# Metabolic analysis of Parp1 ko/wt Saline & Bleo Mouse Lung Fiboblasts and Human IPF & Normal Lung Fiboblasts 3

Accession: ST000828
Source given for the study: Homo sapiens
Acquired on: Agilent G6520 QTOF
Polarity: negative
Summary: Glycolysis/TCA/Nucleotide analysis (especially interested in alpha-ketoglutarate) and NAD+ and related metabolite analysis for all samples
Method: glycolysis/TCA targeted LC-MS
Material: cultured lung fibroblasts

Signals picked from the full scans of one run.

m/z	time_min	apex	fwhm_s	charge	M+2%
121.033	15.92	1.1e3	4	-	-
253.218	15.92	5.4e2	11	-	-
313.907	15.92	5.1e2	35	-	-
882.021	15.94	6.3e2	92	-	-
130.086	15.94	6.2e2	17	-	-
487.285	15.95	1.2e3	66	-	-
195.811	15.95	6.9e2	43	-	-
241.216	15.95	6.8e2	23	-	-
214.915	15.95	5.1e2	8	-	-
162.838	15.97	5.9e2	11	-	-
270.935	15.97	5.8e2	10	-	-
489.273	15.97	5.6e2	7	-	-
195.032	15.97	5.4e2	23	-	-
272.884	15.99	1.3e3	42	-	-
250.978	15.99	5.3e2	8	-	-
116.969	16.00	7.0e2	30	-	-
755.987	16.02	8.0e2	13	-	-
208.070	16.03	4.9e2	33	-	-
249.975	16.03	4.9e2	14	-	-
312.907	16.05	1.3e3	41	-	-
1042.041	16.05	1.1e3	37	-	-
196.903	16.05	6.0e2	42	-	-
160.842	16.05	5.2e2	44	-	-
197.807	16.07	8.9e2	75	-	-
132.996	16.07	5.3e2	15	-	-
1007.990	16.07	5.0e2	40	-	-
693.971	16.07	4.7e2	51	-	-
136.933	16.08	8.5e2	23	-	-
287.910	16.10	1.3e3	62	-	-
161.841	16.10	6.4e2	19	-	-
270.940	16.12	5.8e2	5	-	-
290.905	16.12	5.8e2	37	-	-
310.901	16.13	1.0e3	43	-	-
284.265	16.13	9.0e2	7	-	-
159.844	16.15	6.4e2	65	-	-
433.294	16.15	6.0e2	24	-	-
1080.001	16.15	5.9e2	16	-	-
959.977	16.17	1.3e3	81	-	-
241.215	16.17	7.4e2	6	-	-
176.982	16.17	5.7e2	8	-	-
909.055	16.17	4.9e2	22	-	-
121.031	16.20	9.7e2	33	-	-
314.903	16.20	7.2e2	48	-	-
199.168	16.20	6.5e2	17	-	-
289.908	16.20	6.3e2	61	-	-
138.020	16.22	7.0e2	17	-	-
171.135	16.23	7.8e2	29	-	-
352.856	16.23	4.8e2	11	-	-
227.201	16.28	7.3e2	66	-	-
176.894	16.28	6.4e2	9	-	-
325.014	16.28	6.1e2	22	-	-
270.939	16.28	5.1e2	6	-	-
171.102	16.30	8.6e2	24	-	-
489.279	16.30	5.4e2	14	-	-
709.938	16.30	4.9e2	23	-	-
162.841	16.30	4.7e2	16	-	-
192.954	16.32	5.3e2	21	-	-
132.995	16.33	5.7e2	6	-	-
470.252	16.35	5.3e2	23	-	-
337.897	16.37	5.0e2	39	-	-
691.970	16.38	7.8e2	6	-	-
330.921	16.38	7.8e2	8	-	-
136.937	16.38	7.8e2	24	-	-
161.841	16.38	6.6e2	30	-	-
129.093	16.38	5.6e2	9	-	-
285.098	16.40	6.8e2	13	-	-
581.951	16.40	5.9e2	11	-	-
162.839	16.40	5.2e2	16	-	-
270.935	16.42	7.3e2	8	-	-
211.931	16.42	5.9e2	43	-	-
311.910	16.43	5.3e2	17	-	-
352.857	16.43	5.3e2	8	-	-
201.024	16.45	5.5e2	17	-	-
241.215	16.47	7.1e2	11	-	-
132.996	16.47	5.9e2	9	-	-
982.285	16.48	8.6e2	7	-	-
171.101	16.48	6.4e2	17	-	-
174.988	16.50	6.4e2	10	-	-
130.087	16.50	6.1e2	17	-	-
489.284	16.50	5.6e2	12	-	-
195.032	16.52	6.6e2	28	-	-
195.812	16.53	5.7e2	6	-	-
208.073	16.53	5.4e2	9	-	-
335.901	16.53	5.3e2	45	-	-
433.288	16.53	4.9e2	5	-	-
287.909	16.55	1.1e3	26	-	-
313.902	16.55	5.1e2	7	-	-
174.956	16.57	8.9e2	28	-	-
337.895	16.57	5.3e2	15	-	-
487.281	16.58	1.1e3	40	-	-
257.923	16.58	6.8e2	43	-	-
195.907	16.60	9.0e2	13	-	-
116.967	16.60	7.3e2	17	-	-
273.885	16.60	7.2e2	5	-	-
314.907	16.60	6.5e2	27	-	-
249.972	16.60	5.0e2	14	-	-
176.983	16.60	5.0e2	14	-	-
1007.983	16.61	5.0e2	7	-	-
235.178	16.61	4.8e2	7	-	-
281.249	16.63	6.8e2	5	-	-
1080.010	16.63	6.2e2	31	-	-
538.955	16.63	6.0e2	13	-	-
135.896	16.65	4.9e2	8	-	-
433.295	16.65	4.8e2	9	-	-
438.965	16.66	9.1e2	9	-	-
176.894	16.68	1.2e3	18	-	-
174.954	16.68	1.2e3	18	-	-
487.285	16.68	9.4e2	46	-	-
488.956	16.68	6.0e2	7	-	-
152.932	16.68	5.9e2	40	-	-
940.005	16.68	4.9e2	5	-	-
350.857	16.70	1.1e3	22	-	-
241.217	16.71	9.4e2	37	-	-
338.973	16.71	8.1e2	14	-	-
138.018	16.71	6.9e2	20	-	-
438.961	16.71	6.8e2	15	-	-
193.097	16.71	4.9e2	6	-	-
193.050	16.73	6.6e2	13	-	-
396.863	16.73	6.3e2	18	-	-
253.217	16.73	6.0e2	22	-	-
270.937	16.73	5.3e2	13	-	-
135.893	16.73	5.3e2	9	-	-
379.214	16.73	4.9e2	9	-	-
209.933	16.75	1.2e3	73	-	-
388.966	16.75	9.4e2	14	-	-
1005.970	16.75	8.0e2	101	-	-
581.953	16.75	5.6e2	13	-	-
1042.043	16.76	1.1e3	34	-	-
273.882	16.76	9.2e2	9	-	-
274.885	16.76	7.9e2	7	-	-
314.023	16.76	7.1e2	6	-	-
176.895	16.78	1.1e3	17	-	-
235.181	16.78	7.2e2	18	-	-
325.165	16.78	6.7e2	8	-	-
196.904	16.80	1.1e3	25	-	-
171.134	16.80	9.2e2	18	-	-
195.810	16.80	5.2e2	13	-	-
173.957	16.81	9.1e2	38	-	-
274.879	16.81	6.8e2	13	-	-
314.901	16.83	5.8e2	7	-	-
208.072	16.83	4.9e2	20	-	-
115.038	16.85	5.3e2	32	-	-
433.286	16.85	5.3e2	10	-	-
245.098	16.85	4.8e2	4	-	-
470.250	16.85	4.8e2	5	-	-
909.054	16.85	4.8e2	22	-	-
136.934	16.86	9.3e2	32	-	-
337.896	16.86	5.8e2	9	-	-
982.293	16.88	9.2e2	12	-	-
188.055	16.88	6.4e2	12	-	-
435.078	16.88	5.2e2	9	-	-
310.904	16.90	8.7e2	6	-	-
152.937	16.90	5.7e2	11	-	-
257.920	16.90	5.6e2	6	-	-
288.967	16.91	1.2e3	18	-	-
1007.998	16.91	6.0e2	48	-	-
269.244	16.91	5.5e2	6	-	-
198.952	16.91	5.1e2	12	-	-
255.822	16.91	5.0e2	19	-	-
338.970	16.93	8.3e2	6	-	-
299.008	16.93	6.1e2	22	-	-
261.059	16.95	1.0e3	32	-	-
176.984	16.95	7.4e2	28	-	-
281.247	16.96	1.0e3	32	-	-
168.990	16.96	6.5e2	8	-	-
171.138	16.98	7.5e2	8	-	-
152.986	17.00	5.3e2	7	-	-
201.034	17.00	4.8e2	10	-	-
330.918	17.01	8.9e2	20	-	-
130.992	17.03	7.9e2	17	-	-
173.080	17.03	7.5e2	14	-	-
129.091	17.03	5.8e2	34	-	-
433.295	17.03	5.1e2	19	-	-
155.947	17.03	5.0e2	35	-	-
192.961	17.03	4.7e2	5	-	-
238.985	17.05	1.3e3	14	-	-
1063.020	17.05	6.9e2	49	-	-
116.969	17.08	9.1e2	24	-	-
208.070	17.08	5.5e2	14	-	-
316.963	17.08	5.1e2	7	-	-
237.986	17.10	1.1e3	8	-	-
581.959	17.10	5.4e2	15	-	-
171.136	17.11	9.2e2	24	-	-
99.009	17.11	6.8e2	12	-	-
154.995	17.13	9.0e2	7	-	-
188.985	17.13	7.8e2	10	-	-
274.028	17.13	6.1e2	8	-	-
177.036	17.13	5.3e2	5	-	-
503.271	17.13	5.1e2	40	-	-
199.169	17.13	5.1e2	17	-	-
984.008	17.16	9.0e2	24	-	-
261.055	17.16	7.9e2	9	-	-
287.051	17.16	5.4e2	6	-	-
315.965	17.18	1.3e3	18	-	-
392.942	17.18	1.2e3	12	-	-
136.892	17.19	7.0e2	27	-	-
564.049	17.19	5.8e2	13	-	-
208.068	17.19	5.4e2	17	-	-
462.943	17.21	9.6e2	9	-	-
129.020	17.21	8.2e2	13	-	-
353.068	17.21	5.3e2	22	-	-
367.085	17.23	6.7e2	17	-	-
697.143	17.24	7.4e2	15	-	-
385.964	17.24	6.0e2	10	-	-
152.932	17.24	5.5e2	8	-	-
371.016	17.26	1.1e3	11	-	-
285.100	17.26	9.1e2	33	-	-
712.137	17.26	7.5e2	13	-	-
299.000	17.26	6.5e2	20	-	-
130.087	17.26	6.1e2	31	-	-
678.095	17.26	5.1e2	7	-	-
581.952	17.26	5.0e2	4	-	-
429.016	17.28	5.4e2	11	-	-
138.019	17.28	5.1e2	20	-	-
119.136	17.29	1.3e3	126	-	-
346.991	17.29	1.1e3	17	-	-
448.991	17.29	9.4e2	7	-	-
267.041	17.29	8.5e2	10	-	-
168.985	17.29	7.0e2	19	-	-
367.010	17.29	6.4e2	9	-	-
78.958	17.29	5.9e2	13	-	-
253.216	17.29	5.2e2	17	-	-
143.104	17.31	7.6e2	13	-	-
176.981	17.31	7.3e2	7	-	-
511.017	17.31	5.0e2	7	-	-
261.041	17.33	1.1e3	7	-	-
336.996	17.33	1.1e3	16	-	-
323.000	17.33	1.0e3	17	-	-
433.289	17.33	6.5e2	19	-	-
571.043	17.33	5.8e2	6	-	-
74.024	17.33	4.9e2	16	-	-
531.091	17.34	8.3e2	9	-	-
145.014	17.36	7.5e2	11	-	-
168.989	17.36	7.0e2	15	-	-
408.982	17.36	4.9e2	4	-	-
787.155	17.38	1.1e3	18	-	-
378.973	17.38	8.0e2	11	-	-
579.069	17.39	8.2e2	11	-	-
1005.975	17.39	7.0e2	17	-	-
235.177	17.39	6.0e2	12	-	-
150.932	17.41	4.8e2	7	-	-
318.979	17.43	7.7e2	18	-	-
904.096	17.43	7.1e2	13	-	-
808.139	17.43	5.9e2	10	-	-
1007.987	17.43	5.3e2	14	-	-
540.048	17.43	5.0e2	15	-	-
330.901	17.44	1.0e3	15	-	-
1066.158	17.44	5.4e2	11	-	-
785.388	17.44	5.1e2	10	-	-
193.052	17.46	8.1e2	65	-	-
487.290	17.46	5.7e2	12	-	-
350.897	17.46	4.9e2	8	-	-
227.201	17.48	6.4e2	8	-	-
130.085	17.48	5.4e2	16	-	-
253.910	17.48	5.2e2	9	-	-
161.007	17.48	4.8e2	6	-	-
270.939	17.49	1.1e3	14	-	-
138.983	17.49	9.7e2	11	-	-
235.181	17.49	5.9e2	12	-	-
305.027	17.49	4.9e2	8	-	-
316.974	17.51	1.0e3	6	-	-
455.094	17.51	1.0e3	16	-	-
529.060	17.53	1.3e3	13	-	-
528.051	17.53	1.1e3	18	-	-
365.927	17.53	7.3e2	16	-	-
367.925	17.53	6.1e2	13	-	-
176.044	17.54	8.6e2	81	-	-
241.217	17.54	8.2e2	10	-	-
200.984	17.56	1.1e3	13	-	-
241.214	17.58	7.3e2	21	-	-
882.016	17.59	6.1e2	11	-	-
414.978	17.59	5.3e2	18	-	-
384.963	17.61	1.0e3	16	-	-
420.993	17.61	6.0e2	8	-	-
209.931	17.61	4.8e2	4	-	-
176.984	17.63	6.8e2	17	-	-
337.896	17.63	4.8e2	17	-	-
384.968	17.64	1.2e3	16	-	-
284.264	17.64	1.0e3	10	-	-
249.034	17.64	9.6e2	10	-	-
474.835	17.64	4.9e2	10	-	-
155.944	17.66	5.9e2	8	-	-
435.079	17.68	6.6e2	24	-	-
984.012	17.69	1.1e3	13	-	-
115.073	17.69	8.5e2	11	-	-
116.967	17.69	7.5e2	40	-	-
236.991	17.71	7.2e2	5	-	-
195.030	17.71	5.0e2	15	-	-
312.902	17.73	1.1e3	11	-	-
114.932	17.73	7.2e2	14	-	-
755.981	17.76	9.9e2	38	-	-
195.904	17.76	5.5e2	22	-	-
330.919	17.77	1.0e3	10	-	-
396.864	17.79	6.4e2	15	-	-
983.197	17.81	1.2e3	7	-	-
693.969	17.81	1.0e3	10	-	-
1046.006	17.81	8.5e2	7	-	-
887.989	17.81	8.5e2	6	-	-
1177.231	17.81	7.5e2	8	-	-
1063.022	17.81	7.1e2	36	-	-
1080.008	17.81	6.7e2	29	-	-
152.934	17.81	6.6e2	33	-	-
1032.010	17.81	5.4e2	16	-	-
909.053	17.81	4.8e2	24	-	-
130.086	17.82	6.3e2	13	-	-
155.947	17.82	6.0e2	25	-	-
364.884	17.84	7.2e2	7	-	-
281.247	17.84	7.0e2	36	-	-
255.823	17.86	6.7e2	18	-	-
558.062	17.86	5.3e2	24	-	-
208.072	17.86	5.2e2	6	-	-
223.020	17.86	5.1e2	5	-	-
259.919	17.87	4.7e2	11	-	-
233.924	17.89	1.3e3	16	-	-
171.101	17.89	1.0e3	19	-	-
285.098	17.89	8.7e2	29	-	-
292.891	17.89	7.0e2	45	-	-
171.133	17.91	7.3e2	6	-	-
273.882	17.91	5.2e2	9	-	-
276.931	17.91	5.0e2	4	-	-
299.004	17.92	5.9e2	20	-	-
396.859	17.92	5.7e2	8	-	-
332.914	17.92	5.7e2	25	-	-
330.918	17.94	1.2e3	7	-	-
335.901	17.94	5.5e2	20	-	-
252.920	17.96	6.7e2	8	-	-
249.032	17.97	1.2e3	70	-	-
364.888	17.97	7.8e2	22	-	-
314.961	17.97	6.5e2	10	-	-
156.939	17.97	6.2e2	11	-	-
235.179	17.97	5.5e2	10	-	-
214.914	17.99	5.6e2	15	-	-
390.863	17.99	4.9e2	9	-	-
489.280	17.99	4.7e2	7	-	-
440.864	17.99	4.7e2	6	-	-
261.061	18.01	1.2e3	17	-	-
281.244	18.01	6.6e2	8	-	-
197.806	18.01	5.2e2	16	-	-
211.930	18.01	5.2e2	18	-	-
252.924	18.02	6.6e2	8	-	-
311.911	18.02	4.9e2	16	-	-
330.915	18.04	1.1e3	25	-	-
314.899	18.04	8.5e2	16	-	-
287.911	18.04	7.6e2	41	-	-
198.954	18.04	7.1e2	22	-	-
199.167	18.04	5.5e2	27	-	-
171.137	18.06	1.1e3	17	-	-
313.906	18.06	6.6e2	18	-	-
338.894	18.06	6.3e2	25	-	-
241.214	18.06	5.9e2	11	-	-
503.272	18.06	5.6e2	32	-	-
259.919	18.06	5.0e2	22	-	-
396.864	18.07	9.0e2	23	-	-
968.999	18.07	4.8e2	12	-	-
292.888	18.09	8.1e2	18	-	-
152.937	18.09	6.0e2	17	-	-
285.100	18.11	8.3e2	9	-	-
236.990	18.11	5.4e2	21	-	-
335.898	18.11	5.2e2	21	-	-
487.284	18.12	1.0e3	65	-	-
982.438	18.14	5.1e2	9	-	-
260.916	18.14	4.9e2	10	-	-
330.920	18.16	9.5e2	5	-	-
227.200	18.16	7.4e2	83	-	-
257.924	18.16	6.6e2	10	-	-
257.816	18.16	5.9e2	28	-	-
428.839	18.17	7.5e2	9	-	-
198.952	18.17	6.3e2	19	-	-
130.087	18.17	5.2e2	26	-	-
1007.996	18.17	5.2e2	45	-	-
978.973	18.21	6.0e2	10	-	-
284.266	18.22	9.5e2	92	-	-
208.069	18.22	5.3e2	36	-	-
429.837	18.22	4.8e2	15	-	-
270.887	18.24	1.1e3	24	-	-
176.982	18.24	8.2e2	15	-	-
241.215	18.24	6.5e2	10	-	-
137.891	18.26	1.1e3	10	-	-
177.896	18.26	9.5e2	23	-	-
325.005	18.26	5.2e2	7	-	-
132.899	18.27	1.3e3	17	-	-
153.867	18.27	8.5e2	12	-	-
117.928	18.27	7.5e2	18	-	-
351.859	18.29	9.8e2	26	-	-
159.891	18.29	9.7e2	18	-	-
433.288	18.29	5.3e2	14	-	-
197.809	18.31	5.4e2	14	-	-
352.858	18.32	9.9e2	31	-	-
152.933	18.32	8.3e2	10	-	-
255.820	18.32	5.3e2	9	-	-
223.018	18.32	4.9e2	4	-	-
376.856	18.32	4.7e2	14	-	-
428.834	18.34	9.0e2	19	-	-
1007.983	18.34	5.7e2	19	-	-
310.987	18.36	9.9e2	27	-	-
444.240	18.36	5.2e2	10	-	-
155.946	18.37	7.8e2	37	-	-
235.180	18.37	5.9e2	10	-	-
177.038	18.39	6.4e2	11	-	-
313.907	18.40	5.0e2	7	-	-
